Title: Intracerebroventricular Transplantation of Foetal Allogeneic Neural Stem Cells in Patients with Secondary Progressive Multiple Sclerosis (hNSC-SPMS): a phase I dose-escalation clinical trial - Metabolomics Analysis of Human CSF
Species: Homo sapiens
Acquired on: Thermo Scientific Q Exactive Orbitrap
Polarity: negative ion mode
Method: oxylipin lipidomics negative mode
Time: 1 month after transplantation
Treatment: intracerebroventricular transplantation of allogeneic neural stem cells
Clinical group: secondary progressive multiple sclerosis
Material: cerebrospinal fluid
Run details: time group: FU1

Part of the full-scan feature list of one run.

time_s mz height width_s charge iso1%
39 260.979 3.4e5 7 - -
39 642.601 3.3e5 5 - -
39 438.849 3.2e5 6 - -
39 683.520 2.8e5 3 - -
39 700.560 2.5e5 6 - -
39 380.890 2.5e5 6 - -
39 754.526 2.5e5 6 - -
39 756.523 2.3e5 7 - -
39 687.537 2.2e5 3 - -
39 633.593 2.0e5 2 - -
39 590.589 1.8e5 4 - -
39 663.571 1.8e5 2 - -
40 318.938 3.5e5 7 - -
40 320.935 3.4e5 6 - -
40 624.563 3.3e5 3 - -
40 139.921 2.6e5 5 - -
40 596.622 2.3e5 7 - -
40 412.718 1.9e5 3 - -
40 652.545 3.4e5 4 - -
40 658.556 2.7e5 3 - -
40 492.813 2.6e5 6 - -
40 292.807 2.4e5 6 - -
40 530.631 2.3e5 5 - -
40 702.511 1.6e5 3 - -
40 626.560 1.6e5 2 - -
40 277.836 1.5e5 4 - -
40 610.652 1.4e5 2 - -
40 711.501 1.4e5 2 - -
40 522.601 3.2e5 4 - -
40 670.684 3.0e5 7 - -
40 518.652 2.6e5 5 - -
40 651.547 2.6e5 3 - -
40 741.481 2.2e5 4 - -
40 593.587 2.0e5 3 - -
40 262.976 2.0e5 7 - -
40 659.556 2.0e5 3 - -
40 314.794 1.9e5 6 - -
40 400.738 1.7e5 5 - -
40 112.922 1.7e5 3 - -
40 642.556 1.6e5 2 - -
40 582.599 1.6e5 3 - -
40 712.500 1.6e5 3 - -
40 524.640 1.5e5 3 - -
40 686.493 1.5e5 3 - -
41 623.565 3.4e5 5 - -
41 238.984 3.3e5 4 - -
41 434.855 3.2e5 5 - -
41 456.654 3.1e5 4 - -
41 595.584 3.0e5 4 - -
41 638.518 2.8e5 3 - -
41 594.585 2.7e5 4 - -
41 110.925 2.6e5 3 - -
41 464.642 2.5e5 4 - -
41 622.566 2.3e5 3 - -
41 600.598 2.0e5 2 - -
41 423.074 2.0e5 7 - -
41 352.762 2.0e5 4 - -
41 708.481 1.9e5 2 - -
41 312.797 1.5e5 3 - -
41 582.556 3.5e5 3 - -
41 692.482 3.4e5 5 - -
41 646.529 3.1e5 3 - -
41 269.262 3.1e5 3 - -
41 624.584 3.0e5 6 - -
41 572.572 2.9e5 4 - -
41 748.491 2.8e5 6 - -
41 340.737 2.7e5 4 - -
41 588.572 2.5e5 4 - -
41 256.835 2.5e5 6 - -
41 275.054 2.5e5 8 - -
41 215.362 2.5e5 4 - -
41 645.532 2.2e5 3 - -
41 187.037 2.0e5 6 - -
41 108.901 2.0e5 4 - -
41 226.816 1.9e5 4 - -
41 730.639 1.8e5 3 - -
41 134.882 1.8e5 1 - -
41 254.838 1.8e5 5 - -
41 705.488 1.8e5 3 - -
41 624.736 1.6e5 2 - -
41 304.765 1.6e5 3 - -
41 316.791 1.6e5 2 - -
41 276.789 1.4e5 3 - -
41 660.531 1.4e5 2 - -
41 732.470 3.5e5 4 1 45
41 528.634 3.5e5 5 - -
41 612.725 3.1e5 5 - -
41 672.515 2.6e5 5 - -
41 194.972 2.6e5 6 - -
41 596.582 2.5e5 3 - -
41 764.444 2.4e5 5 - -
41 707.485 2.3e5 4 - -
41 644.554 2.3e5 5 - -
41 248.978 2.1e5 4 - -
41 730.563 2.1e5 7 - -
41 614.722 2.0e5 4 - -
41 734.555 1.6e5 3 - -
41 771.459 1.5e5 2 - -
41 248.803 1.4e5 2 - -
42 765.444 3.5e5 4 - -
42 294.804 3.3e5 6 - -
42 526.637 3.3e5 4 - -
42 654.541 3.2e5 5 - -
42 656.515 2.9e5 3 - -
42 672.605 2.7e5 7 - -
42 634.570 2.6e5 6 - -
42 657.514 2.5e5 4 1 61
42 404.686 2.4e5 3 - -
42 219.045 2.4e5 7 - -
42 240.982 2.4e5 5 - -
42 655.540 2.4e5 4 - -
42 572.112 2.3e5 7 - -
42 350.901 2.1e5 5 - -
42 752.438 2.1e5 3 - -
42 408.859 2.1e5 5 - -
42 655.517 2.0e5 3 - -
42 222.999 2.0e5 5 - -
42 672.681 1.9e5 5 - -
42 645.130 1.9e5 7 - -
42 110.898 1.7e5 2 - -
42 392.706 1.7e5 3 - -
42 562.722 1.7e5 6 - -
42 398.695 1.6e5 2 - -
42 599.555 1.4e5 2 - -
42 767.439 3.4e5 3 - -
42 624.675 3.4e5 7 - -
42 740.455 3.4e5 5 - -
42 192.022 3.3e5 9 - -
42 448.802 3.3e5 6 - -
42 508.758 3.2e5 7 - -
42 632.529 3.0e5 3 - -
42 696.477 3.0e5 4 - -
42 195.050 2.9e5 11 - -
42 494.735 2.9e5 5 - -
42 472.673 2.5e5 5 - -
42 186.941 2.4e5 3 - -
42 392.841 2.3e5 7 - -
42 692.527 2.2e5 5 - -
42 552.693 2.2e5 5 - -
42 682.633 2.2e5 7 - -
42 670.608 2.2e5 7 - -
42 728.643 2.0e5 8 - -
42 763.446 1.9e5 3 - -
42 334.873 1.9e5 4 - -
42 742.452 1.9e5 3 - -
42 630.533 1.9e5 2 - -
42 296.801 1.8e5 6 - -
42 318.844 1.7e5 2 - -
42 144.954 1.7e5 5 - -
42 644.688 1.6e5 4 - -
42 238.999 1.5e5 1 - -
42 728.566 1.4e5 3 - -
42 739.459 1.3e5 3 - -
42 744.450 1.3e5 3 - -
42 680.637 1.2e5 2 - -
42 436.776 3.5e5 5 - -
42 237.002 3.3e5 3 - -
42 187.041 3.1e5 1 - -
42 144.966 3.0e5 5 - -
42 285.073 2.9e5 4 - -
42 622.678 2.9e5 7 - -
42 325.065 2.9e5 3 - -
42 674.601 2.5e5 6 - -
42 277.074 2.5e5 1 - -
42 168.017 2.2e5 4 - -
42 410.856 2.0e5 4 - -
42 247.031 1.9e5 5 - -
42 246.806 1.8e5 3 - -
42 706.484 1.7e5 4 - -
42 164.909 1.1e5 2 - -
43 612.649 3.5e5 5 - -
43 191.055 3.3e5 7 - -
43 226.976 3.1e5 3 - -
43 566.716 3.0e5 6 - -
43 194.985 2.8e5 4 - -
43 303.083 2.6e5 4 - -
43 626.671 2.3e5 7 - -
43 334.883 2.2e5 3 - -
43 247.044 2.2e5 3 - -
43 568.712 2.1e5 6 - -
43 732.560 2.1e5 6 - -
43 450.800 2.0e5 6 - -
43 468.815 2.0e5 4 - -
43 326.088 1.9e5 4 - -
43 458.831 1.4e5 2 - -
43 456.834 1.2e5 3 - -
43 229.069 3.5e5 2 - -
43 115.039 2.6e5 8 - -
43 336.871 2.2e5 6 - -
43 149.044 2.0e5 7 - -
43 279.039 2.0e5 3 - -
43 132.056 1.8e5 2 - -
43 197.067 1.8e5 5 - -
43 297.119 1.6e5 2 - -
43 632.707 1.6e5 2 - -
43 134.035 1.5e5 4 - -
43 576.745 1.3e5 2 - -
43 340.916 2.8e5 2 - -
43 120.055 2.4e5 4 - -
43 534.716 2.0e5 2 - -
43 177.011 1.9e5 2 - -
43 342.913 1.8e5 2 - -
43 398.875 1.6e5 2 - -
43 400.872 1.5e5 3 - -
43 708.592 1.2e5 2 - -
44 540.751 2.7e5 3 - -
44 150.066 2.5e5 4 - -
44 482.792 2.3e5 3 - -
44 176.900 1.8e5 3 - -
44 658.666 1.7e5 2 - -
44 416.801 1.7e5 2 - -
44 422.837 1.6e5 2 - -
44 656.668 1.5e5 2 - -
44 364.878 1.2e5 2 - -
44 608.734 1.1e5 2 - -
44 240.929 1.0e5 1 - -
44 358.843 9.9e4 2 - -
44 238.931 3.1e5 2 - -
44 271.017 3.0e5 2 - -
44 109.039 2.7e5 5 - -
44 598.710 2.7e5 3 - -
44 600.707 1.9e5 2 - -
44 480.795 1.9e5 2 - -
44 306.919 1.7e5 2 - -
44 484.790 1.4e5 1 - -
44 151.060 1.3e5 3 - -
44 136.050 1.3e5 4 - -
44 424.834 1.3e5 2 - -
44 596.713 1.2e5 1 - -
44 213.049 1.1e5 2 - -
44 130.943 1.0e5 5 - -
44 118.050 1.0e5 3 - -
44 226.065 9.9e4 2 - -
44 386.926 9.4e4 1 - -
44 207.050 9.1e4 7 - -
44 125.034 7.7e4 3 - -
45 183.015 2.4e5 7 - -
45 151.025 2.3e5 8 - -
45 131.034 2.0e5 8 - -
45 197.022 1.8e5 5 - -
45 352.774 1.2e5 7 - -
45 115.919 9.7e4 6 - -
45 197.031 2.3e5 5 - -
45 156.894 1.1e5 4 - -
46 154.897 1.2e5 3 - -
46 180.066 1.6e5 6 - -
46 129.892 1.1e5 5 - -
46 243.931 1.6e5 6 - -
46 131.889 1.5e5 5 - -
46 304.765 1.1e5 5 - -
46 166.833 1.0e5 6 - -
46 174.828 8.2e4 3 - -
46 259.023 5.0e4 5 - -
46 470.687 4.7e4 3 - -
46 133.886 4.1e4 3 - -
46 552.577 4.0e4 2 - -
46 440.846 3.8e4 2 - -
46 126.055 3.7e4 3 - -
47 170.832 3.1e5 3 - -
47 339.898 2.7e5 3 - -
47 341.895 2.5e5 3 - -
47 136.890 2.4e5 3 - -
47 168.835 2.2e5 3 - -
47 172.829 1.9e5 2 - -
47 267.944 1.0e5 3 - -
47 202.997 1.0e5 3 - -
47 180.859 9.5e4 5 - -
47 135.894 8.8e4 3 - -
47 343.892 8.0e4 3 - -
47 274.989 7.3e4 2 - -
47 307.915 6.7e4 2 - -
47 301.926 6.2e4 2 - -
47 564.781 5.6e4 2 - -
47 260.944 4.9e4 3 - -
47 154.061 3.4e5 12 - -
47 253.843 3.3e5 3 - -
47 255.840 3.2e5 3 - -
47 257.819 2.6e5 5 - -
47 255.822 2.5e5 6 - -
47 355.893 1.6e5 5 - -
47 217.866 1.5e5 4 - -
47 246.806 1.3e5 5 - -
47 219.845 1.3e5 6 - -
47 257.837 1.2e5 2 - -
47 226.996 1.1e5 4 - -
47 198.098 9.5e4 4 - -
47 259.816 9.2e4 5 - -
47 197.519 9.0e4 4 - -
47 219.862 7.8e4 4 - -
47 196.097 7.7e4 4 - -
47 195.526 7.1e4 4 - -
47 438.657 6.0e4 3 - -
47 614.530 5.6e4 2 - -
47 302.768 5.3e4 4 - -
47 364.721 4.6e4 2 - -
47 232.988 2.5e5 5 - -
47 308.099 2.2e5 6 - -
47 262.784 2.2e5 4 - -
47 155.865 1.8e5 3 - -
47 161.841 1.7e5 4 - -
47 260.787 1.4e5 4 - -
47 148.863 1.3e5 4 - -
47 169.833 1.0e5 4 - -
47 320.743 8.8e4 4 - -
47 248.803 7.7e4 4 - -
47 168.831 7.2e4 5 - -
47 178.858 7.0e4 4 - -
47 702.647 6.9e4 3 - -
47 159.844 6.7e4 4 - -
47 171.830 6.5e4 3 - -
47 322.740 6.5e4 4 - -
47 646.686 5.8e4 4 - -
47 244.809 5.2e4 4 - -
47 647.129 5.1e4 3 - -
47 226.816 5.0e4 4 - -
47 556.571 4.8e4 2 - -
47 308.759 4.0e4 2 - -
47 762.603 3.4e4 2 - -
48 153.868 3.2e5 3 - -
48 250.954 3.0e5 4 - -
48 167.833 1.6e5 7 - -
48 264.781 1.4e5 4 - -
48 212.020 1.1e5 6 - -
48 154.918 1.0e5 7 - -
48 642.692 9.0e4 5 - -
48 114.933 7.0e4 5 - -
48 174.860 6.2e4 4 - -
48 154.868 5.9e4 2 - -
48 177.859 5.6e4 4 - -
48 588.726 5.2e4 3 - -
48 398.695 4.4e4 4 - -
48 496.615 4.3e4 3 - -
48 224.032 4.3e4 5 - -
48 373.903 3.8e4 5 - -
48 523.711 3.8e4 2 - -
48 526.774 1.8e5 3 - -
48 172.842 1.7e5 2 - -
48 174.839 1.6e5 2 - -
48 252.951 9.5e4 3 - -
48 586.730 9.3e4 4 - -
48 524.777 8.9e4 4 - -
48 528.771 8.1e4 4 - -
48 174.886 6.0e4 5 - -
48 582.735 5.8e4 3 - -
48 704.645 5.7e4 3 - -
48 354.770 5.4e4 4 - -
48 760.606 4.7e4 3 - -
48 216.855 4.1e4 2 - -
48 640.694 4.0e4 2 - -
48 259.896 3.7e4 4 - -
48 368.861 3.6e4 2 - -
48 340.711 3.4e4 3 - -
48 575.108 3.0e4 2 - -
48 466.818 1.3e5 4 - -
48 294.824 8.2e4 4 - -
48 470.812 7.4e4 4 - -
48 176.836 6.8e4 1 - -
48 313.889 6.1e4 3 - -
48 167.836 5.6e4 3 - -
48 118.926 5.0e4 4 - -
48 340.737 4.9e4 4 - -
48 378.701 4.7e4 2 - -
48 236.865 4.5e4 4 - -
48 525.708 4.1e4 3 - -
48 366.057 3.7e4 2 - -
48 350.786 3.6e4 4 - -
48 410.742 3.6e4 2 - -
48 156.915 3.2e4 4 - -
48 336.911 3.0e4 2 - -
49 158.846 2.9e5 4 - -
49 147.937 2.4e5 4 - -
49 237.915 1.9e5 11 - -
49 386.878 1.3e5 4 - -
49 388.875 1.1e5 4 - -
49 355.855 1.0e5 4 - -
49 166.835 9.9e4 3 - -
49 319.879 9.9e4 4 - -
49 251.863 9.1e4 4 - -
49 352.898 8.5e4 4 - -
49 293.877 8.4e4 4 - -
49 191.928 7.5e4 4 - -
49 375.814 7.5e4 5 - -
49 290.088 7.2e4 3 - -
49 274.105 7.1e4 6 - -
49 218.852 6.4e4 2 - -
49 234.869 6.3e4 6 - -
49 253.391 5.6e4 3 - -
49 412.853 5.5e4 3 - -
49 399.819 5.1e4 3 - -
49 446.833 4.5e4 3 - -
49 436.660 3.9e4 3 - -
49 475.766 3.6e4 4 - -
49 353.858 3.3e5 4 - -
49 351.861 3.2e5 4 - -
49 117.927 1.6e5 6 - -
49 410.857 1.5e5 4 - -
49 181.838 1.4e5 5 - -
49 395.825 1.4e5 4 - -
49 182.906 1.3e5 5 - -
49 397.822 1.3e5 4 - -
